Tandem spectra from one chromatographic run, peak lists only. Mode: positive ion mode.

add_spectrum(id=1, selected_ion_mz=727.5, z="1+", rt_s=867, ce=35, data={591.0: 55.7, 612.9: 100.0, 613.8: 18.2, 632.9: 73.6, 634.0: 17.3, 708.4: 22.7, 709.3: 95.0, 710.3: 24.6, 713.1: 18.0, 716.1: 16.5})

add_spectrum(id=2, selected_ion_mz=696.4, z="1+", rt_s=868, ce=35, data={226.2: 3.6, 480.5: 2.7, 497.5: 6.4, 522.4: 2.9, 618.4: 4.7, 645.5: 2.8, 661.5: 7.5, 662.5: 11.7, 678.5: 93.6, 679.5: 100.0})

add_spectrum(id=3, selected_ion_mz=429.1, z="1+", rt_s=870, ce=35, data={293.1: 6.7, 315.0: 3.3, 319.0: 4.3, 335.0: 4.8, 341.1: 100.0, 358.0: 5.4, 358.9: 8.2, 371.9: 14.0, 411.0: 5.5, 419.6: 2.9})

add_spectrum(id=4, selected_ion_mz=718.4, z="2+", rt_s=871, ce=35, data={447.4: 3.9, 544.5: 4.0, 562.4: 34.5, 624.9: 5.0, 641.6: 3.9, 658.5: 37.9, 682.5: 4.7, 683.5: 10.4, 700.5: 100.0, 701.5: 14.3})

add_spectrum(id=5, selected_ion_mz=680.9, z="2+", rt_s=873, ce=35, data={493.0: 8.4, 566.9: 12.4, 586.3: 19.7, 587.0: 100.0, 604.6: 9.2, 660.9: 8.2, 662.3: 27.4, 663.0: 19.5, 663.7: 12.6, 669.6: 8.6})

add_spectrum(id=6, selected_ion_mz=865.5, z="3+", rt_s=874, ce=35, data={750.8: 41.1, 751.9: 42.5, 838.9: 38.0, 841.9: 52.7, 843.6: 73.7, 844.5: 50.4, 846.1: 100.0, 847.3: 65.3, 848.3: 43.1, 849.2: 51.8})

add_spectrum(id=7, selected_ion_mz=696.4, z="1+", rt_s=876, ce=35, data={226.2: 4.3, 497.5: 5.8, 522.5: 2.8, 523.5: 2.1, 618.5: 5.8, 619.5: 2.3, 661.5: 6.5, 662.5: 10.1, 678.5: 100.0, 679.5: 98.8})

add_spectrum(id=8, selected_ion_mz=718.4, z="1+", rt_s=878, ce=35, data={544.5: 3.8, 562.3: 38.6, 604.0: 4.4, 624.9: 3.8, 657.9: 11.1, 658.6: 29.3, 682.5: 4.5, 683.6: 9.4, 700.5: 100.0, 701.6: 14.6})

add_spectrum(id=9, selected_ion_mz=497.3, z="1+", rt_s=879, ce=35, data={212.1: 34.1, 226.2: 21.0, 254.1: 27.6, 255.2: 76.0, 272.2: 91.2, 403.0: 34.0, 439.7: 33.2, 479.1: 100.0, 480.3: 86.7, 487.6: 19.1})

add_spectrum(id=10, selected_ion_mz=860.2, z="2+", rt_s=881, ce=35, data={745.8: 34.6, 834.4: 29.4, 838.4: 25.1, 839.1: 27.1, 840.1: 55.9, 840.9: 34.0, 842.0: 72.4, 842.6: 100.0, 843.7: 66.3, 846.4: 24.7})

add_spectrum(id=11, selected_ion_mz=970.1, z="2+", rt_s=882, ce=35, data={605.9: 8.8, 855.9: 39.3, 875.8: 38.5, 910.4: 11.3, 925.8: 8.9, 933.5: 31.1, 939.6: 13.5, 948.5: 16.3, 951.7: 100.0, 952.7: 57.2})

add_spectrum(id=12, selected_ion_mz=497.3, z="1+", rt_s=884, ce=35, data={175.1: 27.5, 212.2: 30.1, 254.2: 32.6, 255.3: 60.4, 272.3: 70.1, 402.9: 51.0, 439.7: 30.9, 479.1: 100.0, 480.3: 94.5, 488.0: 31.9})

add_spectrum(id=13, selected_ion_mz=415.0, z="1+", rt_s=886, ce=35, data={300.9: 4.7, 321.0: 2.6, 326.5: 4.9, 327.1: 100.0, 344.8: 11.6, 396.3: 4.6, 397.0: 9.3, 399.1: 3.5, 405.6: 5.6, 414.8: 2.3})

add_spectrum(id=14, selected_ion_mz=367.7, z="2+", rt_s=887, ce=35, data={326.9: 2.9, 328.8: 2.9, 337.8: 75.4, 349.0: 8.0, 350.1: 8.3, 351.0: 2.9, 358.9: 100.0})

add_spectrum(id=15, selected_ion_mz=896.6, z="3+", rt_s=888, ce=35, data={781.9: 29.3, 782.9: 16.6, 799.8: 12.9, 860.1: 14.5, 873.5: 28.8, 875.8: 24.1, 876.8: 34.8, 878.4: 100.0, 879.5: 38.3, 880.5: 17.1})

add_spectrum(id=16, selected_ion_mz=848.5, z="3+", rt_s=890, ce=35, data={733.8: 65.7, 734.6: 79.0, 754.1: 21.9, 790.9: 20.8, 826.0: 70.2, 827.5: 36.9, 829.5: 92.5, 830.5: 45.2, 832.1: 43.9, 832.9: 100.0})

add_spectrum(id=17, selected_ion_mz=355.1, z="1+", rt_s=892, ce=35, data={267.0: 100.0, 269.1: 2.4, 284.9: 17.7, 337.1: 2.4, 339.1: 5.2})

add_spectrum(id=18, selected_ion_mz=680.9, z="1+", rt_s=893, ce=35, data={566.1: 8.4, 567.0: 12.9, 587.0: 100.0, 604.0: 6.0, 658.7: 5.5, 660.3: 5.2, 662.5: 38.8, 663.3: 18.8, 670.9: 6.8, 671.8: 6.9})

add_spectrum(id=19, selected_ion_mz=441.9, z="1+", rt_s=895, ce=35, data={159.0: 20.5, 402.9: 10.2, 411.1: 28.1, 411.7: 26.8, 423.0: 85.4, 423.9: 100.0, 424.9: 18.0, 427.7: 11.0, 431.9: 76.9, 432.9: 93.2})

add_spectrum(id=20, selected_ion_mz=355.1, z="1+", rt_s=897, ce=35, data={267.0: 100.0, 269.1: 2.1, 285.0: 19.5, 337.0: 2.9, 339.0: 4.3})

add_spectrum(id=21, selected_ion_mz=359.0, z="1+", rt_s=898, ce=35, data={269.1: 16.5, 270.1: 24.6, 271.1: 8.5, 327.1: 8.6, 329.6: 13.1, 337.9: 20.9, 341.0: 100.0, 350.0: 17.1, 350.9: 27.6, 358.8: 10.7})

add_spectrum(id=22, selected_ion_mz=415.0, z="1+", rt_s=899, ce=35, data={300.9: 3.8, 321.0: 2.9, 327.0: 100.0, 344.7: 13.2, 396.3: 3.0, 397.1: 11.7, 399.3: 3.6, 405.8: 2.0, 414.7: 2.3})

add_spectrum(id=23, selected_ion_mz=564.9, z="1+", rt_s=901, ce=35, data={429.2: 20.8, 450.9: 100.0, 468.9: 33.2, 471.1: 51.8, 476.2: 17.5, 507.1: 21.3, 545.4: 24.1, 546.4: 55.4, 547.1: 85.9, 556.1: 27.3})

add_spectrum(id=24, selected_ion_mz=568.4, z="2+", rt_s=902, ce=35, data={454.0: 36.6, 454.9: 35.4, 473.8: 19.9, 474.9: 19.5, 511.5: 22.4, 550.0: 100.0, 550.9: 64.7, 551.6: 22.5, 557.7: 21.5, 558.7: 48.6})

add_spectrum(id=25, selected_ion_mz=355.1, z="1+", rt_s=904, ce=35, data={267.0: 100.0, 269.0: 2.1, 285.1: 15.0, 337.0: 2.8, 339.2: 4.2})

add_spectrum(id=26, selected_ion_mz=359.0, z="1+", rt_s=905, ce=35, data={269.1: 19.0, 270.1: 22.3, 327.1: 9.3, 329.7: 10.1, 337.9: 16.1, 341.0: 100.0, 342.1: 7.1, 349.6: 9.8, 350.6: 31.8, 351.3: 9.3})

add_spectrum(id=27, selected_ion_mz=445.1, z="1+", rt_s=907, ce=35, data={331.0: 23.2, 341.1: 18.6, 350.9: 11.7, 387.5: 39.5, 414.8: 6.5, 426.9: 100.0, 427.7: 12.0, 429.1: 76.1, 435.5: 16.2, 436.5: 17.0})

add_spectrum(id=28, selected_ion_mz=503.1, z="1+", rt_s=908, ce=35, data={281.1: 100.0, 298.7: 6.1, 341.1: 9.8, 409.0: 10.0, 415.1: 26.2, 473.7: 6.2, 485.0: 36.7, 492.4: 8.2, 493.6: 15.4, 494.4: 10.3})

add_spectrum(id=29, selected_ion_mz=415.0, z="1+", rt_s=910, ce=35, data={300.9: 4.3, 321.0: 2.1, 327.0: 100.0, 344.8: 15.1, 396.1: 3.6, 397.0: 8.7, 399.2: 4.3, 405.5: 2.4})

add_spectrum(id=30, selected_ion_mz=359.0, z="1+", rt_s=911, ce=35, data={269.1: 19.3, 270.0: 24.6, 270.9: 11.4, 329.6: 14.5, 337.9: 20.4, 340.5: 18.4, 341.1: 100.0, 349.9: 19.0, 351.0: 22.3, 358.8: 12.2})

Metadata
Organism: Homo sapiens
Acquired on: Thermo LTQ XL
Material: sweat
Method: gel loaded with 2ug_Protein
Treatment: exercise on treadmill
Fraction: gel slice K
Sample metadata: chromatography: Reversed phase; Easy-Spray PepMap 50µm x 150µm, 100Å, 2µm
Project: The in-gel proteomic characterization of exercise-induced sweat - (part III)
